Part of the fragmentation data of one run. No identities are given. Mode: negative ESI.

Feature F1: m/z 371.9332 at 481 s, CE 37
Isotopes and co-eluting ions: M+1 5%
{126.905=100}

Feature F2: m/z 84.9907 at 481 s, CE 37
{51.206=14;53.655=15;56.618=14;67.140=15;70.467=100;70.471=80}

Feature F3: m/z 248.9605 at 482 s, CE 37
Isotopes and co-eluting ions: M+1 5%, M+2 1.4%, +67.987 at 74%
{98.949=2;112.986=100}

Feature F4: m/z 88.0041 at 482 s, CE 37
{52.395=90;56.668=88;61.135=95;62.555=100;79.865=87;81.914=85}

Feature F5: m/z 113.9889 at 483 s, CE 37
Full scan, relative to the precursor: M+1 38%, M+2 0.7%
{108.912=100}

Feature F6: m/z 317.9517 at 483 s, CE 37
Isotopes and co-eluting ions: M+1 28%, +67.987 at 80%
{78.110=7;112.986=100;113.989=67;167.900=6;168.087=7}

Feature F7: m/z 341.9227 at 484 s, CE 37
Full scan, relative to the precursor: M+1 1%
{72.427=4;81.964=2;91.654=2;126.905=100;237.369=2}

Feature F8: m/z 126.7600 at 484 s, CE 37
{126.905=100}

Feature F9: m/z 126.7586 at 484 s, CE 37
{126.905=100;127.049=1}

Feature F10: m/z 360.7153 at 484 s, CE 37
{60.294=2;60.839=3;61.990=2;63.657=2;63.661=3;70.743=20;76.269=2;97.390=5;126.905=53;360.716=100}

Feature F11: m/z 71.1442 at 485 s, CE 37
{50.819=82;51.054=78;51.675=96;53.475=82;53.700=75;55.058=80;55.732=76;55.958=74;56.055=100;57.596=76;61.718=78;63.169=85;64.507=90;64.536=78;64.975=81;66.129=75;66.193=74;67.698=88;68.792=82}

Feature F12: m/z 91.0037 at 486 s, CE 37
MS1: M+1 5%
{55.087=100}

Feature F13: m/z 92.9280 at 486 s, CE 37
{51.235=62;54.178=63;54.628=69;61.065=72;73.216=100;83.568=80}

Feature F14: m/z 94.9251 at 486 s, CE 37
{52.694=73;56.563=77;82.320=100;86.909=79}

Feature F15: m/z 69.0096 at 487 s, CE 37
{52.794=15;53.364=13;69.009=100}

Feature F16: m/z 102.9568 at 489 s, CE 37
{52.209=6;55.203=7;59.014=100;61.395=6;72.407=12;80.803=6;92.447=6;100.011=7}

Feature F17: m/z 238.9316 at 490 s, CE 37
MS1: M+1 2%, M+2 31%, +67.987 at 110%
{52.310=4;60.822=3;68.499=3;71.316=19;78.416=4;83.430=3;84.805=3;92.141=3;96.917=3;102.957=100;117.186=3;154.064=4;198.448=3}

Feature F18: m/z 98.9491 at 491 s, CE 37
{82.954=5;98.949=100}

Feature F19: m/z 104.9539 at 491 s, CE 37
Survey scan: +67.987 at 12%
{57.203=22;63.572=25;64.697=28;71.750=100;80.648=26;84.342=24;91.286=25;101.005=27}

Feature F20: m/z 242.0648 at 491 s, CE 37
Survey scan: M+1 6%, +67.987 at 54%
{59.985=10;102.056=100;170.044=18;174.077=20}

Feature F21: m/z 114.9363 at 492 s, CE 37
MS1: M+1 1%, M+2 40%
{52.183=2;72.148=5;74.161=2;114.936=100}

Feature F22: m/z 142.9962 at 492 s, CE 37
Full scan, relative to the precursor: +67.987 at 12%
{59.588=7;75.009=100;79.273=8;88.850=8;111.173=7}

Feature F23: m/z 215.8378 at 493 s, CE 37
{73.025=2;126.905=49;196.210=2;215.838=100}

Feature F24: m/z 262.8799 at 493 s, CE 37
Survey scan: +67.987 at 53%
{63.562=4;66.650=4;73.447=4;75.863=4;126.905=100;194.893=28}

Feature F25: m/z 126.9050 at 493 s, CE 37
{126.905=100}

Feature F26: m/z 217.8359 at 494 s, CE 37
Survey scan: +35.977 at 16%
{57.336=4;60.774=3;63.777=3;126.905=44;155.979=3;204.387=3;217.837=100}

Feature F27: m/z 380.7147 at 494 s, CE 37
{126.905=100;380.715=10}

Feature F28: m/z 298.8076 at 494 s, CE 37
{61.014=12;70.930=100;78.991=13;98.066=12;102.140=14;108.088=10;119.989=12;126.905=63}

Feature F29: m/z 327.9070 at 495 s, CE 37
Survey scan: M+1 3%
{126.905=100}

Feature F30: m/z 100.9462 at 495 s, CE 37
{57.034=1;84.951=4;100.946=100}

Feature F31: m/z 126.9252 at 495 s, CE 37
{126.905=100}

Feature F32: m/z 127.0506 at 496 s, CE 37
{126.905=100;127.048=1}

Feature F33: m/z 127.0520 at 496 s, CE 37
{126.905=100;127.049=1}

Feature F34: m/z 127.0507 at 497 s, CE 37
{126.905=100}

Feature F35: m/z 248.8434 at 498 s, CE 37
{98.949=5;112.986=100}

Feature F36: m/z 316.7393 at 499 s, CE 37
{112.986=100;126.905=5;180.973=5;316.740=17}

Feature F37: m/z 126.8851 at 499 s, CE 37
{126.905=100}

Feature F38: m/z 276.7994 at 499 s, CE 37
{126.905=100;276.800=81}

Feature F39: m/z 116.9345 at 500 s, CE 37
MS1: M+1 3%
{50.957=6;73.030=36;90.010=6;116.935=100}

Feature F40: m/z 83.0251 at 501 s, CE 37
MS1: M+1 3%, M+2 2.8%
{57.328=9;70.801=75;76.307=8;83.025=100}

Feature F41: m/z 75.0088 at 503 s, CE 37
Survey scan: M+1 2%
{71.533=3;72.993=7;75.009=100}

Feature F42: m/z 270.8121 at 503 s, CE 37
{55.846=3;66.870=3;67.275=3;71.196=20;82.831=3;88.872=4;126.905=100;138.845=4;162.605=3}

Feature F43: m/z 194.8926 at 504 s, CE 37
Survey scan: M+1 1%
{70.527=2;126.905=100;194.892=4}

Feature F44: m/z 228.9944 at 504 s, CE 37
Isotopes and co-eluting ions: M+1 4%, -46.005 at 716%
{67.367=92;73.126=79;77.950=97;82.112=83;89.093=90;99.288=100}

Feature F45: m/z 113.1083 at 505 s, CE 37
{51.504=22;67.246=17;68.996=100;70.219=19;81.577=18;84.991=35;90.891=15}

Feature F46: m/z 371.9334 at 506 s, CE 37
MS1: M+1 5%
{126.905=100}

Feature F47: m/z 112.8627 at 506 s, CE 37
{64.083=11;64.994=12;68.996=100;84.991=27;93.033=13}

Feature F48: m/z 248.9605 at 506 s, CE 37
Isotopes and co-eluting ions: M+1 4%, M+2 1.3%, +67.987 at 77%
{104.858=13;112.986=100;113.989=88;141.086=14;196.126=16}

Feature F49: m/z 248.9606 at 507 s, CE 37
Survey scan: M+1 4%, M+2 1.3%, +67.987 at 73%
{98.949=10;112.986=100}

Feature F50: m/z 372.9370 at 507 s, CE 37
{71.001=14;71.005=17;126.905=100;134.130=7;225.193=8;344.393=7}

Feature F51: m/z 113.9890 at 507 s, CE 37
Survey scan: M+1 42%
{52.920=55;57.975=63;61.174=73;61.931=57;72.118=100;111.483=59}

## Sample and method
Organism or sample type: Mus musculus
Acquired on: Thermo Q Exactive Plus Orbitrap
Run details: genotype: wild type; time: 60 min after glutamine; treatment: 5 mM glutamine resupply after glutamine-free medium; material: primary hepatocytes; chromatography: Other; HILICpak VT50 2D column (150 mm x 2.0 mm, 5 µm particle size, Shodex, Japan)
Title: GLS2KO vs WT mouse hepatocytes
